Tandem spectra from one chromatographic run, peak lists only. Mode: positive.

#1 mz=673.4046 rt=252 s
116.968   10
195.036   100
220.177   22
442.978   12
479.201   4
525.014   9

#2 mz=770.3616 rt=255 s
767.958   1
767.999   2
770.360   100

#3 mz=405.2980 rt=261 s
57.077   6
71.087   3
113.133   2
116.970   21
127.083   2
127.148   2
149.025   36
195.036   100
275.162   10
363.936   4
387.045   12
405.303   81

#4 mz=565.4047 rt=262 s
116.968   4
195.036   23
268.952   5
310.999   4
329.010   14
353.042   6
361.252   4
371.054   100
419.275   5
565.411   20

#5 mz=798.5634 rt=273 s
184.072   19
780.551   38
796.020   1
798.559   100

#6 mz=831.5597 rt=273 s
184.071   4
195.037   3
219.175   11
231.174   21
325.217   1
443.274   1
460.157   3
516.215   4
572.275   10
628.345   1
637.425   2
771.332   1
771.496   2
831.559   100

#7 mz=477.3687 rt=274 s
147.020   2
159.080   3
213.164   4
215.143   8
223.051   11
243.174   3
271.206   12
279.115   23
305.033   11
335.177   40
361.097   30
417.159   100

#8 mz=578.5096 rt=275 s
195.039   7
263.234   5
317.058   10
465.050   36
475.374   8
481.079   65
521.122   7
522.105   58
525.464   11
534.431   11
543.475   72
560.479   5
561.487   100
578.509   44

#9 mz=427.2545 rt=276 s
162.980   4
164.987   12
178.998   13
194.998   3
247.069   11
261.077   7
329.136   8
427.253   100

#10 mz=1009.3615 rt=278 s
481.079   3
896.240   2
897.232   31
953.297   20
1006.172   1
1009.358   100

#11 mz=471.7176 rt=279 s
88.076   6
270.245   69
270.271   14
271.245   100
288.256   5
289.257   7

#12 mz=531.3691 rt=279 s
59.064   12
59.081   2
471.020   3
531.372   100

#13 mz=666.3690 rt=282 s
223.052   2
279.115   3
433.153   4
453.123   3
509.184   13
565.247   9
621.309   100
666.367   90

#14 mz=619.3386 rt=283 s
223.049   40
279.110   44
314.192   47
397.070   35
509.180   100
565.232   84

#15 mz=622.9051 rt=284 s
223.052   23
224.055   16
272.209   10
279.114   14
280.119   12
335.178   11
336.181   16
434.159   11
453.122   16
454.127   27
509.184   34
510.188   100
565.249   10
566.250   70

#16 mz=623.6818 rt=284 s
223.052   20
224.055   16
272.209   10
279.115   12
280.118   15
336.181   13
337.183   11
435.160   10
454.125   21
455.127   27
510.187   51
511.191   100
566.250   19
567.253   74

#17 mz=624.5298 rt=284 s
223.051   14
224.056   14
225.057   10
280.118   12
281.120   11
336.180   11
337.183   11
455.128   25
456.129   23
510.187   12
511.190   65
512.193   100
567.250   29
568.256   92

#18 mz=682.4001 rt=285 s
223.051   6
272.209   5
279.114   6
280.118   5
335.177   7
336.180   8
453.122   8
454.125   10
509.184   23
510.188   42
565.246   12
566.250   42
621.309   23
622.313   100

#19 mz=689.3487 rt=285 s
69.048   17
223.051   15
271.202   11
272.209   11
279.114   17
280.116   15
335.180   9
336.186   13
453.123   30
454.125   52
509.182   64
510.185   100
566.255   21
689.344   89

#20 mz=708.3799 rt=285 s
88.079   10
509.176   2
565.239   1
621.311   14
622.317   2
708.376   100

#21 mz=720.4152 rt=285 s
100.113   8
184.073   9
185.075   1
433.147   2
453.090   2
509.181   2
604.200   1
621.317   7
622.179   2
644.294   2
660.255   3
717.995   2
718.134   1
720.412   100

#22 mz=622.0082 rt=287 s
215.143   6
223.052   24
271.206   16
279.115   22
335.178   23
336.180   4
397.059   7
433.154   13
453.122   34
454.125   5
509.184   100
510.187   23
565.247   70
566.250   26

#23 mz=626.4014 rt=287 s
223.056   6
279.117   3
280.121   7
336.180   9
397.064   3
454.131   3
509.186   8
510.192   27
513.184   3
513.218   6
514.203   11
565.246   9
566.248   100
569.271   4

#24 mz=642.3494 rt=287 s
224.062   3
272.207   5
282.122   3
339.188   2
511.194   5
512.197   8
513.190   4
513.211   6
568.250   5
569.255   13
582.287   2
624.326   9
625.320   100
642.341   15

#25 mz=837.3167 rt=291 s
217.018   22
448.995   2
643.021   3
643.292   90
819.036   5
837.321   100

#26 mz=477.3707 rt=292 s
59.063   77
59.073   18
116.967   4
195.033   11
405.227   54
417.163   16
417.298   16
435.179   32
477.377   100

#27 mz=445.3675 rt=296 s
57.078   1
109.108   3
137.059   3
221.149   4
263.160   3
291.236   7
347.294   3
385.351   8
399.354   5
403.355   9
417.368   18
427.351   12
428.360   19
445.373   100

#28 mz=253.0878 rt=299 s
59.064   38
88.937   3
114.952   4
116.969   79
134.981   7
152.990   3
195.036   100
253.088   15

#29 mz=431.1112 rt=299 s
116.969   28
134.978   7
134.983   2
195.036   80
237.083   100
237.125   3
431.108   9

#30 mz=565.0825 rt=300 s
116.969   3
195.036   22
268.950   3
310.997   6
329.008   14
353.043   3
371.056   100
565.085   10

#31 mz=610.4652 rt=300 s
130.122   6
165.092   33
195.042   4
431.391   100

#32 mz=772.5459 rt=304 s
125.000   1
146.982   1
184.073   14
474.470   2
492.487   1
514.460   23
526.793   1
589.474   3
638.448   5
638.467   3
639.466   1
697.514   1
697.537   2
772.548   100

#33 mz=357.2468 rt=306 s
162.951   53
222.020   19
236.237   19
236.256   24
236.982   5
266.163   15
348.248   35
348.266   18
357.250   100

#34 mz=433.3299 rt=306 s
57.071   5
57.079   6
71.088   41
85.103   23
85.109   7
127.150   9
141.161   12
149.024   78
167.031   8
195.035   21
239.002   3
275.168   31
289.181   12
433.336   100

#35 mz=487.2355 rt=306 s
117.009   7
147.023   12
147.115   5
159.018   3
165.030   7
210.993   5
229.004   6
232.979   5
305.033   6
324.903   5
361.096   10
417.161   100
427.013   24
487.240   22

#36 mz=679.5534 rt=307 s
59.065   14
86.097   1
184.073   29
185.077   17
186.077   14
186.097   3
187.080   5
188.086   1
679.553   100

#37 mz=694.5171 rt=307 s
280.268   1
346.013   2
448.791   2
474.468   8
492.478   7
579.533   31
624.400   1
628.389   1
654.418   5
654.446   1
664.980   11
677.508   1
692.327   1
694.521   100

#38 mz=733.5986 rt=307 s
184.073   41
414.299   2
675.544   100
733.595   25

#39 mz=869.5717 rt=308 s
184.074   23
675.542   100
773.519   3
869.584   19

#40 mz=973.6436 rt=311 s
59.064   3
140.069   2
723.552   2
778.526   4
779.535   27
856.547   10
856.582   15
856.614   4
888.544   2
913.377   1
913.407   2
913.447   2
913.474   5
973.655   100

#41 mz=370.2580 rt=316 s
93.073   1
107.082   4
118.920   4
162.945   26
180.958   4
184.077   9
222.018   6
262.253   18
361.253   33
370.258   100

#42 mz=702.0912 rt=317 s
125.000   5
184.074   100
683.553   4
699.334   4

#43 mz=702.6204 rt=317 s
125.000   4
184.074   100
185.076   29
684.550   6
700.340   5

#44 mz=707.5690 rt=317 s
125.001   1
184.075   18
185.078   6
219.172   1
494.491   4
500.484   2
500.502   1
518.489   1
518.515   1
524.503   17
524.544   1
648.495   29
707.568   100

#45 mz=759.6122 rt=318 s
184.073   32
701.561   100

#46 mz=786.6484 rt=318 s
86.097   7
184.074   20
185.079   1
198.090   3
666.471   3
715.568   3
728.533   1
728.578   2
751.572   1
768.559   1
784.130   2
786.647   100

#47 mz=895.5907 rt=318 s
184.073   22
701.560   100
895.590   20

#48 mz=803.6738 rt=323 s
184.073   37
185.076   1
522.460   1
568.337   1
598.490   1
618.467   1
619.478   1
620.472   6
620.612   1
743.449   1
743.479   1
744.466   6
786.511   2
803.666   100

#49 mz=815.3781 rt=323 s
116.968   4
184.073   2
195.036   66
217.017   1
362.170   4
427.011   17
603.032   31
609.286   5
621.041   22
621.351   10
797.062   17
797.087   4
803.516   2
815.374   100

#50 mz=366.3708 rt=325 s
71.087   10
83.089   5
169.110   3
195.036   5
195.053   4
212.133   8
223.114   14
237.079   6
324.199   26
331.242   9
331.338   5
349.300   5
349.349   16
366.371   100

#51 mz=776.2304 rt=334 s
184.072   11
266.998   7
281.055   15
341.021   10
355.070   31
371.103   30
389.117   7
429.090   16
445.120   19
503.105   18
593.459   13
730.545   16
741.195   16
776.238   100

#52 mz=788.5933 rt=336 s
184.073   19
730.540   100
788.594   36

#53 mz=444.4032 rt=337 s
57.074   9
121.101   4
137.062   14
185.116   100
297.247   7
315.250   28
427.371   33
427.390   29

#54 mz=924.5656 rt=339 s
184.073   12
730.541   100
924.568   26

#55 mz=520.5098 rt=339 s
252.261   4
252.268   5
252.275   11
264.269   100
264.290   5
282.277   9
282.308   4
502.504   20
520.505   97

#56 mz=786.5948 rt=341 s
184.074   23
219.174   21
220.177   13
221.181   4
597.470   2
603.499   2
726.564   1
727.457   1
727.477   1
727.502   1
728.589   1
780.533   1
780.556   3
786.589   100

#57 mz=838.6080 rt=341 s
184.073   14
578.522   6
778.528   3
780.555   100

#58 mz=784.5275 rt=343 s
184.074   71
185.079   5
186.079   4
219.175   100
573.489   4
595.473   14
643.461   3
719.466   10
728.484   5
778.531   6
782.093   6

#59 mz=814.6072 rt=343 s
184.074   14
631.469   10
755.465   9
756.555   100

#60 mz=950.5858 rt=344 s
184.073   13
756.555   100
950.585   28

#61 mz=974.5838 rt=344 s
184.073   10
780.554   100
974.583   25

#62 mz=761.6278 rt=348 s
184.073   31
542.492   4
703.577   100

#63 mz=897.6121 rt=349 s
184.074   25
703.576   100
897.608   15

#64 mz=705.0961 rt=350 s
86.098   2
125.000   5
184.073   100
185.076   19
686.572   3

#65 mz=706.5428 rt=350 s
125.000   3
184.073   100
185.076   29
186.078   24
187.081   4

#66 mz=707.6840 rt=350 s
125.000   3
184.073   100
185.077   27
186.079   20
187.083   6

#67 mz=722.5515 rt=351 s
184.074   1
264.266   1
280.263   2
462.801   2
502.497   11
502.528   1
520.509   10
520.535   1
656.431   1
682.450   5
693.018   8
720.243   2
720.281   2
722.550   100

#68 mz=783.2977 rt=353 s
125.000   6
184.073   100
185.077   10
780.092   3
781.085   4

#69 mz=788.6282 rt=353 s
184.073   22
361.272   1
502.335   1
599.500   1
647.502   30
730.525   1
770.623   1
788.627   100

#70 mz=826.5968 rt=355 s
184.073   18
185.083   1
502.338   2
643.461   2
752.501   1
767.464   6
768.550   33
808.570   1
818.583   1
826.598   100

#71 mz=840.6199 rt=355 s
184.073   15
782.570   100

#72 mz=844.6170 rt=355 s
184.072   7
264.269   9
408.209   3
502.508   4
520.498   4
661.441   2
782.565   3
785.454   19
785.536   2
786.570   2
786.609   7
805.545   3
841.952   4
844.610   100

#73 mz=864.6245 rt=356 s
184.074   14
603.533   2
604.540   13
806.570   100
864.617   24

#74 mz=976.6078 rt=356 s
184.073   12
782.569   100
976.598   22

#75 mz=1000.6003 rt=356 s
184.073   10
806.571   100
1000.598   25

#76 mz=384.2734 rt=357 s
86.098   2
118.921   4
136.930   2
162.945   24
166.057   1
180.961   2
222.022   8
253.158   2
262.251   8
264.274   5
334.323   2
369.259   3
375.269   18
384.274   100

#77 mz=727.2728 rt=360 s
184.073   100
185.079   13
544.505   5
667.473   6
668.499   47

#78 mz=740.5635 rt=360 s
125.000   1
184.074   25
263.238   1
478.292   1
535.530   1
549.483   1
557.510   3
597.485   1
599.504   27
680.495   1
681.507   7
732.557   1
740.562   100

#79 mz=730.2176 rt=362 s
124.999   5
184.073   100
185.077   6
711.578   7
712.601   3

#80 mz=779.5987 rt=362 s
125.001   3
184.073   30
733.558   9
734.553   4
779.599   100

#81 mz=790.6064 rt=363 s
184.073   39
185.073   4
369.354   11
369.383   2
404.389   4
649.510   5
649.537   6
649.562   2
732.555   100

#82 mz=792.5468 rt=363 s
146.982   14
184.074   100
185.075   21
263.240   16
371.359   19
587.488   24
603.531   72
609.475   6
651.523   29
733.486   27
734.566   55
790.060   21

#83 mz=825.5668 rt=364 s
184.074   18
367.196   12
419.262   15
478.331   64
478.360   12
491.258   8
550.328   100
569.300   11
623.509   38
661.427   15
697.419   42
697.449   8
712.269   10
822.915   8

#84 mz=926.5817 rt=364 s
184.073   14
730.230   2
732.554   100
828.558   2
926.585   18

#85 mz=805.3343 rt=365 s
124.998   3
184.073   100
787.608   3

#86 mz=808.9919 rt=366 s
86.098   2
125.000   5
184.074   100
185.077   24
186.078   9
806.014   4

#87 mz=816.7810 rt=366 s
125.000   3
184.073   100
185.077   4
633.483   3
757.483   4
758.572   51
806.572   18
807.573   38
808.577   39
809.584   16
814.002   3

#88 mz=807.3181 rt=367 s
86.098   2
125.000   5
184.074   100
185.077   10
804.002   2
805.013   4

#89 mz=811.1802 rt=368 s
184.074   100
185.078   42
186.076   18
527.336   14
782.575   4

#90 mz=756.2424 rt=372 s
184.073   100
478.357   13

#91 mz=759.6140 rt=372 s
86.098   4
125.000   10
184.074   100
184.856   7
184.968   3
185.076   37
496.338   3
497.342   3
757.166   14

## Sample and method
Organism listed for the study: Homo sapiens/Rattus norvegicus
Study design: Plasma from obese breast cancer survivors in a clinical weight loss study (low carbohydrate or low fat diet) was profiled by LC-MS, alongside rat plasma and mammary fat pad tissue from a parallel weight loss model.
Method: QTOF positive mode
Project: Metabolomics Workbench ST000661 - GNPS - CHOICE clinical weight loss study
